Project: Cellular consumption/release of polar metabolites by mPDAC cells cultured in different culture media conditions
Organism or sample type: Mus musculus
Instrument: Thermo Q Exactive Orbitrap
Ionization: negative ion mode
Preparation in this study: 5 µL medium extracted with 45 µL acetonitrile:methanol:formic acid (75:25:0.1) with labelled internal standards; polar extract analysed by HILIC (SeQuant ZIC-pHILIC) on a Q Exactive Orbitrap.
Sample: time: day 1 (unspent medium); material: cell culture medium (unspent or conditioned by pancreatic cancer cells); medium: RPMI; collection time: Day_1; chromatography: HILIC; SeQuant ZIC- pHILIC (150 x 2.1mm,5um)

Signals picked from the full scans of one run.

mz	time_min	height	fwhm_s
96.970	0.23	4.9e5	9
96.971	0.44	4.8e5	9
104.000	0.54	8.3e5	28
94.981	0.56	4.1e6	7
96.970	0.56	4.6e5	12
104.000	0.66	8.1e5	7
94.981	0.70	3.8e6	6
104.000	0.80	8.7e5	12
96.970	0.82	4.2e5	7
94.981	0.86	4.1e6	23
104.000	0.98	8.9e5	7
96.970	1.00	4.6e5	7
100.986	1.04	4.4e5	12
100.986	1.11	4.7e5	9
96.971	1.25	3.8e5	9
94.981	1.29	4.2e6	29
100.986	1.45	4.2e5	6
100.986	1.59	4.9e5	73
96.970	1.63	4.0e5	18
116.929	1.71	1.1e6	29
104.000	1.73	1.1e6	46
94.981	1.79	4.4e6	29
882.683	1.83	7.1e5	19
888.729	1.83	4.0e5	20
884.698	1.85	1.3e6	19
856.676	1.85	2.8e5	9
473.286	1.87	1.2e6	12
776.635	1.87	3.6e5	17
535.286	1.87	3.3e5	13
881.678	1.87	2.6e5	21
697.299	1.89	1.4e6	13
886.713	1.89	9.4e5	17
283.253	1.89	5.5e5	17
655.428	1.89	5.2e5	12
384.315	1.89	5.1e5	19
858.691	1.89	4.6e5	19
781.670	1.89	3.6e5	17
741.613	1.89	3.1e5	13
638.159	1.89	2.8e5	6
457.230	1.89	2.3e5	24
753.650	1.91	6.1e5	15
779.655	1.91	5.5e5	14
876.673	1.91	4.5e5	15
688.589	1.91	3.5e5	15
489.281	1.91	3.2e5	12
424.033	1.91	2.7e5	9
255.213	1.91	2.7e5	10
395.247	1.91	2.6e5	10
70.818	1.91	2.5e5	20
715.616	1.91	2.4e5	15
283.266	1.93	8.2e7	17
325.187	1.93	9.4e6	16
401.294	1.93	2.3e6	15
723.603	1.93	1.6e6	14
255.221	1.93	1.3e6	20
339.202	1.93	1.2e6	15
713.583	1.93	1.1e6	14
777.639	1.93	1.1e6	17
96.970	1.93	7.4e5	21
394.284	1.93	6.8e5	19
311.298	1.93	6.8e5	14
309.176	1.93	5.1e5	14
400.310	1.93	4.6e5	15
255.273	1.93	4.5e5	6
371.283	1.93	4.0e5	9
683.500	1.93	3.9e5	9
722.606	1.93	3.9e5	13
327.183	1.93	3.4e5	16
783.685	1.93	3.3e5	21
299.311	1.93	3.1e5	21
669.545	1.93	3.1e5	16
712.586	1.93	3.0e5	13
396.281	1.93	2.3e5	19
357.304	1.95	6.7e6	16
311.171	1.95	3.8e6	14
695.572	1.95	3.0e6	15
347.283	1.95	2.1e6	17
694.575	1.95	7.8e5	14
387.188	1.95	4.8e5	15
159.541	1.95	3.8e5	16
231.168	1.95	3.8e5	15
860.706	1.95	2.9e5	24
684.554	1.95	2.9e5	17
255.192	1.95	2.8e5	8
553.821	1.95	2.5e5	8
329.272	1.97	1.2e7	19
373.262	1.97	3.0e6	19
374.248	1.97	2.0e6	16
375.315	1.97	9.6e5	15
269.250	1.97	7.3e5	17
687.586	1.97	6.8e5	15
659.553	1.97	6.0e5	13
159.544	1.97	4.2e5	14
279.166	1.97	2.6e5	13
353.203	1.97	2.6e5	13
301.241	1.97	2.4e5	16
255.235	1.99	1.7e8	20
265.150	1.99	8.8e6	13
94.981	1.99	3.4e6	8
393.281	1.99	2.7e6	20
